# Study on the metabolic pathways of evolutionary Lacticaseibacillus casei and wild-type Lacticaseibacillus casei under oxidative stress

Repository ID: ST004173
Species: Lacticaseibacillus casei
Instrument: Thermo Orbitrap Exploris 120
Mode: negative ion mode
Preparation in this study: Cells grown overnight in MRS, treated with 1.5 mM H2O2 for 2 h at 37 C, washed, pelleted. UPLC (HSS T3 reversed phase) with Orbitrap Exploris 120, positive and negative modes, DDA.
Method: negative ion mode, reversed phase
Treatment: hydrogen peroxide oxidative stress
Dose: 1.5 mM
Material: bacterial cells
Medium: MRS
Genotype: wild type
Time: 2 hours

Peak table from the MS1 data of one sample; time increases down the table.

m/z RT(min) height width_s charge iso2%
116.051 4.18 1.7e6 2 - -
178.051 4.18 1.4e6 3 - -
96.970 4.18 9.0e5 11 - -
96.960 4.18 4.4e5 6 - -
200.129 4.18 1.1e6 2 1 -
275.129 4.18 9.9e5 2 1 -
417.886 4.18 9.5e5 2 1 13
302.916 4.18 4.3e5 2 1 76
299.234 4.19 5.0e5 2 1 -
91.004 4.19 1.5e6 1 - -
129.056 4.19 1.2e6 37 - -
117.019 4.19 1.1e6 5 - -
508.278 4.19 5.3e5 3 - -
113.024 4.19 6.9e5 12 - -
105.019 4.19 4.5e5 133 - -
112.999 4.20 4.9e5 73 - -
397.209 4.20 7.7e5 2 1 -
215.033 4.20 4.7e5 39 - -
238.109 4.21 5.2e5 2 - -
115.040 4.21 4.1e5 10 - -
89.027 4.22 4.7e5 1 - -
421.187 4.22 4.4e5 2 1 -
96.970 4.22 7.4e5 14 - -
283.061 4.22 6.7e5 2 1 -
234.077 4.23 2.1e6 2 1 -
137.025 4.23 1.0e6 3 1 -
100.934 4.23 9.2e5 4 - -
190.087 4.23 6.2e5 2 1 -
327.240 4.23 6.1e5 2 1 -
101.024 4.24 1.1e6 1 - -
200.093 4.24 8.8e5 3 1 -
213.889 4.24 5.1e5 30 - -
236.096 4.25 1.1e6 3 1 4
299.161 4.26 4.7e5 3 1 -
138.020 4.26 1.8e6 2 1 -
228.161 4.26 1.1e6 2 1 -
234.114 4.27 1.6e6 2 1 -
205.840 4.28 8.9e5 24 - -
101.024 4.29 1.0e6 3 - -
382.198 4.29 7.7e5 2 1 -
131.035 4.29 4.7e5 4 - -
369.240 4.29 5.6e5 2 1 -
117.019 4.30 9.4e5 7 - -
285.146 4.30 4.3e5 3 1 -
347.244 4.30 1.3e6 2 1 3
514.285 4.31 1.1e6 3 1 6
90.028 4.32 6.9e5 6 - -
117.929 4.32 5.6e5 6 - -
75.009 4.33 3.0e6 2 - -
307.073 4.33 2.1e6 2 1 2
343.049 4.33 1.0e6 2 1 30
207.837 4.33 8.6e5 26 - -
527.252 4.34 5.7e5 2 1 -
213.113 4.34 4.1e5 3 1 -
257.046 4.35 1.5e6 2 1 -
115.921 4.35 5.7e5 5 - -
257.819 4.36 9.4e5 22 - -
119.035 4.36 4.9e5 85 - -
255.822 4.37 9.7e5 22 - -
117.019 4.37 9.2e5 2 - -
75.009 4.38 3.0e6 5 - -
101.934 4.38 4.5e5 5 - -
327.218 4.39 1.5e6 4 1 -
214.145 4.39 1.7e6 2 1 -
117.019 4.40 8.7e5 3 - -
101.934 4.40 5.2e5 1 - -
267.066 4.40 6.4e5 3 1 -
101.024 4.41 1.1e6 12 - -
114.934 4.41 5.4e5 6 - -
144.924 4.43 2.4e6 7 - -
215.129 4.43 1.2e6 2 1 -
181.087 4.44 5.4e5 2 - -
214.109 4.44 5.2e5 3 1 -
271.061 4.45 5.2e5 2 1 -
75.009 4.46 3.2e6 6 - -
112.986 4.46 2.0e6 36 - -
429.887 4.46 2.7e6 2 1 92
539.099 4.46 2.2e6 2 1 7
117.929 4.46 1.7e6 6 - -
305.022 4.46 1.5e6 2 1 32
91.004 4.46 1.5e6 6 - -
129.019 4.46 9.7e5 5 - -
114.934 4.46 8.8e5 2 - -
96.970 4.46 7.8e5 3 - -
433.881 4.46 7.3e5 2 1 -
575.075 4.46 4.7e5 2 1 28
131.035 4.46 4.6e5 58 - -
248.129 4.46 2.0e6 2 1 -
278.153 4.46 7.2e5 2 1 34
144.923 4.47 3.2e6 3 - -
118.927 4.47 5.1e5 3 - -
91.004 4.48 1.5e6 4 - -
129.019 4.49 8.9e5 6 - -
397.221 4.49 5.9e5 3 1 -
365.210 4.49 1.9e6 3 1 31
115.921 4.49 1.5e6 7 - -
90.028 4.49 6.6e5 43 - -
243.135 4.50 9.7e5 3 - -
101.934 4.50 9.2e5 6 - -
429.159 4.50 5.5e5 3 - -
118.927 4.50 5.2e5 1 - -
113.024 4.50 6.7e5 16 - -
141.046 4.51 4.5e5 2 - -
464.302 4.53 1.3e6 2 1 6
101.024 4.53 1.0e6 5 - -
96.970 4.53 6.7e5 3 - -
283.076 4.53 4.4e5 2 - -
183.005 4.53 6.7e5 3 - -
341.073 4.53 6.5e5 3 1 -
227.129 4.54 5.5e5 3 1 -
251.096 4.54 1.8e6 3 1 6
355.272 4.54 1.1e6 2 1 -
115.921 4.55 1.6e6 4 - -
957.507 4.55 5.2e5 3 1 19
327.218 4.56 9.4e5 5 1 -
75.009 4.56 2.9e6 6 - -
96.970 4.56 7.0e5 3 - -
131.071 4.57 5.3e5 2 - -
282.114 4.58 8.4e5 2 1 -
118.927 4.58 7.2e5 3 - -
358.166 4.58 5.4e5 2 1 -
134.895 4.58 3.2e6 3 - -
977.489 4.60 1.9e6 2 1 47
115.921 4.60 1.9e6 2 - -
101.024 4.62 9.4e5 2 - -
229.145 4.63 7.7e5 2 1 -
246.981 4.65 3.3e6 3 1 5
101.024 4.66 9.3e5 2 - -
129.019 4.66 8.3e5 7 - -
375.184 4.67 6.5e5 4 1 -
324.231 4.67 5.3e5 2 1 29
131.071 4.67 4.3e5 23 - -
114.934 4.67 1.7e6 11 - -
303.007 4.68 9.2e5 2 1 35
117.019 4.68 8.5e5 7 - -
257.151 4.68 8.6e5 2 1 -
957.507 4.69 2.9e6 2 1 18
911.501 4.69 2.8e6 2 1 17
947.478 4.69 8.4e5 2 1 42
132.923 4.69 6.5e5 10 - -
96.970 4.69 6.3e5 5 - -
91.004 4.71 1.2e6 8 - -
251.129 4.71 4.5e5 2 - -
795.454 4.71 2.1e6 2 1 14
228.124 4.71 1.1e6 3 1 -
262.145 4.72 6.7e5 2 1 -
262.109 4.72 6.4e5 3 1 -
75.009 4.74 2.8e6 4 - -
296.093 4.74 4.2e5 2 - -
291.135 4.74 4.2e5 3 - -
265.051 4.75 4.6e5 2 1 -
498.290 4.76 6.2e5 4 1 -
96.970 4.76 6.2e5 2 - -
353.233 4.76 5.6e5 3 1 -
98.939 4.76 9.3e5 15 - -
339.200 4.77 2.7e6 49 - -
113.024 4.77 6.3e5 9 - -
75.009 4.77 2.6e6 3 - -
765.444 4.77 8.2e5 2 1 13
394.942 4.78 2.0e6 2 1 -
289.070 4.78 4.9e5 2 - -
321.007 4.78 5.8e5 3 1 -
369.013 4.78 4.1e5 2 - -
98.939 4.79 9.4e5 3 - -
101.024 4.79 9.1e5 7 - -
631.311 4.79 4.4e5 48 - -
259.192 4.79 5.3e5 2 1 -
439.153 4.80 1.0e6 2 1 33
117.019 4.80 9.2e5 6 - -
985.502 4.80 5.3e5 2 1 -
275.041 4.81 1.2e6 2 - -
87.009 4.81 2.8e6 11 - -
118.927 4.81 1.3e6 14 - -
129.056 4.81 8.4e5 2 1 -
96.970 4.81 6.3e5 19 - -
116.921 4.81 5.0e5 9 - -
337.955 4.82 4.7e5 4 1 33
118.933 4.82 4.1e5 14 - -
335.958 4.82 4.1e5 4 - -
132.924 4.83 1.0e6 9 - -
243.160 4.83 2.9e6 2 1 -
383.303 4.84 9.6e5 2 1 -
113.024 4.84 5.6e5 4 - -
311.223 4.84 3.1e6 5 1 -
118.927 4.84 1.3e6 2 - -
809.397 4.84 4.8e5 3 1 -
91.004 4.85 1.2e6 7 - -
455.242 4.85 8.6e5 47 - -
270.208 4.85 6.8e5 2 1 -
193.087 4.86 1.9e6 2 1 -
129.056 4.86 8.3e5 3 - -
116.922 4.86 5.7e5 1 - -
118.933 4.86 4.2e5 3 - -
340.203 4.87 5.8e5 49 - -
87.009 4.88 2.6e6 50 - -
237.113 4.89 9.0e5 3 1 -
118.927 4.91 1.3e6 3 - -
75.009 4.91 2.5e6 2 - -
453.286 4.91 1.7e6 2 1 7
407.280 4.91 1.2e6 2 1 -
312.172 4.91 6.4e5 21 - -
113.024 4.91 6.3e5 55 - -
485.282 4.92 8.8e5 49 - -
276.124 4.92 5.2e5 3 1 -
242.140 4.92 1.1e6 3 1 -
311.169 4.93 3.3e6 22 - -
101.934 4.93 2.5e6 23 - -
118.933 4.93 5.5e5 5 - -
253.145 4.94 4.8e5 2 1 -
309.174 4.94 1.0e6 10 1 -
177.092 4.95 1.4e6 2 1 -
511.174 4.95 7.2e5 3 1 42
118.927 4.96 1.5e6 8 - -
327.160 4.96 4.0e5 2 1 -
437.291 4.96 1.3e6 2 1 -
132.923 4.97 1.1e6 8 - -
116.921 4.97 6.3e5 8 - -
75.009 4.97 2.4e6 10 - -
309.207 4.97 1.1e6 9 1 -
277.770 4.97 8.4e5 71 1 -
129.056 4.97 7.7e5 7 - -
381.226 4.98 9.6e5 4 - -
627.485 4.98 4.5e5 3 1 -
349.215 4.99 1.6e6 4 1 31
413.164 4.99 1.0e6 4 - -
461.169 4.99 6.9e5 4 1 31
114.934 4.99 2.6e6 20 - -
117.019 4.99 8.2e5 15 - -
447.134 4.99 8.8e5 5 1 -
99.926 4.99 6.0e5 31 - -
329.234 5.01 2.7e6 2 1 3
448.307 5.01 6.5e5 2 1 -
118.933 5.02 4.7e5 4 - -
91.004 5.04 9.7e5 1 - -
236.106 5.04 4.8e5 3 - -
118.933 5.06 4.7e5 5 - -
118.927 5.09 1.5e6 1 - -
129.056 5.09 7.5e5 8 - -
101.934 5.10 2.9e6 9 - -
98.939 5.10 1.4e6 17 - -
116.921 5.10 6.1e5 6 - -
470.261 5.11 4.2e5 41 1 -
118.927 5.12 1.5e6 4 1 -
100.936 5.13 4.5e5 4 - -
116.933 5.13 4.5e5 26 - -
102.934 5.13 5.3e5 72 - -
75.009 5.14 2.2e6 9 - -
91.004 5.15 1.0e6 6 - -
378.242 5.16 9.2e5 4 1 -
129.056 5.16 6.8e5 1 - -
96.970 5.17 5.0e5 33 - -
309.171 5.17 5.0e5 6 1 -
101.024 5.17 7.4e5 37 - -
118.933 5.17 4.9e5 2 - -
327.218 5.18 6.2e5 9 - -
101.934 5.19 3.1e6 7 - -
431.184 5.19 2.8e6 2 1 5
420.250 5.19 2.0e6 2 1 4
118.927 5.19 1.6e6 2 - -
793.402 5.19 6.5e5 3 1 26
421.155 5.19 5.4e5 2 - -
98.939 5.19 1.4e6 5 - -
492.181 5.19 6.5e5 2 1 -
374.245 5.19 5.0e5 2 - -
345.228 5.21 2.7e6 3 1 3
309.207 5.21 1.5e6 3 1 5
291.197 5.22 6.7e5 3 1 -
253.794 5.22 4.5e5 60 - -
114.934 5.22 2.8e6 13 - -
128.035 5.22 7.0e5 12 - -
236.817 5.23 5.4e5 58 - -
700.322 5.23 6.7e5 40 - -
91.004 5.24 1.0e6 12 - -
101.934 5.24 3.4e6 3 - -
117.019 5.24 7.3e5 89 - -
194.924 5.24 4.7e5 76 - -
75.009 5.24 2.1e6 14 - -
239.129 5.24 1.6e6 2 1 -
118.927 5.24 1.6e6 3 1 -
349.215 5.25 1.4e6 5 1 38
98.939 5.25 1.4e6 5 - -
381.226 5.25 8.7e5 5 1 -
214.859 5.25 1.0e6 58 - -
413.164 5.25 8.4e5 5 1 54
700.824 5.27 4.3e5 38 - -
116.922 5.27 6.7e5 1 - -
329.233 5.28 9.4e5 7 - -
459.202 5.28 4.1e5 2 - -
100.937 5.29 5.4e5 5 - -
194.082 5.29 6.5e5 2 - -
645.326 5.31 3.0e6 62 - -
217.854 5.31 2.2e6 59 - -
469.257 5.31 1.5e6 54 - -
316.779 5.31 8.4e5 54 - -
631.386 5.31 5.4e5 2 1 -
309.207 5.31 1.7e6 5 1 5
539.299 5.31 8.0e5 51 - -
215.165 5.32 1.4e6 2 1 -
327.218 5.32 4.4e5 6 - -
96.960 5.33 1.2e6 1 - -
646.330 5.33 9.5e5 63 - -
412.966 5.33 1.1e6 7 1 -
114.934 5.35 2.8e6 109 - -
368.977 5.35 7.4e5 5 - -
241.793 5.35 5.3e5 68 - -
923.506 5.36 4.1e5 58 - -
116.921 5.37 7.5e5 6 - -
208.825 5.37 5.7e5 74 - -
148.919 5.38 4.9e5 73 - -
192.929 5.38 1.1e6 82 - -
218.853 5.38 9.0e5 59 - -
118.927 5.39 1.5e6 4 - -
457.119 5.39 1.0e6 2 1 57
355.158 5.40 2.2e6 8 1 -
279.160 5.40 1.2e6 3 1 -
374.132 5.40 1.0e6 7 1 -
394.333 5.40 4.8e5 9 - -
340.860 5.40 4.2e5 54 - -
293.161 5.40 7.7e5 2 1 -
174.864 5.40 6.9e5 48 - -
315.254 5.40 3.2e6 3 1 -
339.166 5.40 2.5e6 2 1 6
199.851 5.40 9.8e5 60 - -
91.004 5.40 8.1e5 13 - -
329.138 5.40 6.5e5 2 1 32
325.202 5.41 5.1e5 2 - -
128.035 5.42 7.3e5 13 - -
353.200 5.42 6.2e5 11 - -
98.939 5.42 1.9e6 5 - -
279.767 5.42 7.8e5 75 - -
234.820 5.43 1.4e6 63 - -
517.125 5.43 4.8e5 4 1 -
116.934 5.43 4.5e5 19 - -
437.291 5.44 2.6e6 2 1 5
116.921 5.44 8.3e5 5 - -
318.779 5.44 4.3e5 52 - -
297.733 5.45 8.0e5 56 1 -
295.736 5.45 6.5e5 54 1 -
118.927 5.47 1.5e6 5 - -
75.009 5.47 1.8e6 3 - -
116.921 5.47 8.3e5 3 - -
299.730 5.47 4.0e5 53 - -
581.138 5.49 1.6e6 5 1 -
351.231 5.50 2.4e6 2 1 29
98.939 5.50 1.9e6 2 - -
75.009 5.50 1.8e6 2 - -
383.241 5.50 1.0e6 2 1 -
415.179 5.50 8.4e5 2 1 34
118.933 5.52 5.5e5 7 - -
272.093 5.52 4.7e5 2 - -
391.285 5.52 4.7e5 2 1 -
241.181 5.52 4.2e5 2 - -
98.939 5.54 2.2e6 3 - -
327.254 5.54 1.3e6 4 1 -
645.151 5.54 2.9e6 3 1 -
295.140 5.55 2.0e6 2 1 8
745.076 5.55 1.0e6 4 1 10
717.081 5.55 7.9e5 4 1 10
635.122 5.55 7.2e5 2 - -
118.927 5.55 1.5e6 2 - -
249.135 5.55 6.8e5 2 - -
285.112 5.55 6.7e5 2 - -
349.060 5.55 6.0e5 2 1 -
597.133 5.57 1.1e6 2 1 -
403.003 5.57 4.5e5 49 - -
709.163 5.59 1.9e6 4 1 -
809.089 5.59 3.0e6 4 1 10
781.093 5.59 9.3e5 4 1 15
98.939 5.60 2.0e6 3 - -
484.276 5.60 1.3e6 76 - -
661.146 5.62 1.1e6 2 1 -
761.071 5.62 5.4e5 2 1 -
116.921 5.62 7.1e5 3 - -
733.076 5.62 4.1e5 2 1 -
116.933 5.63 4.7e5 28 - -
589.471 5.63 1.6e6 133 - -
773.176 5.63 1.6e6 4 1 -
845.106 5.63 9.2e5 5 - -
100.937 5.63 6.8e5 13 - -
402.004 5.64 4.4e5 44 - -
714.509 5.65 7.4e5 85 - -
481.365 5.65 4.0e5 2 - -
825.083 5.65 1.0e6 3 1 -
725.158 5.66 7.9e5 3 1 -
909.119 5.67 7.9e5 4 1 12
407.247 5.67 4.8e5 14 1 -
677.476 5.68 7.2e5 97 - -
116.921 5.69 7.4e5 3 - -
789.171 5.69 5.5e5 3 1 -
112.986 5.69 2.7e6 68 - -
889.096 5.69 1.2e6 2 1 11
239.067 5.71 1.3e6 3 1 -
293.212 5.72 3.2e6 3 1 -
953.109 5.72 1.1e6 3 1 14
973.131 5.72 6.0e5 5 - -
853.183 5.72 4.3e5 3 - -
311.223 5.72 2.8e6 5 1 -
87.009 5.72 1.5e6 3 - -
747.519 5.75 1.1e6 126 - -
283.170 5.75 5.7e5 2 - -
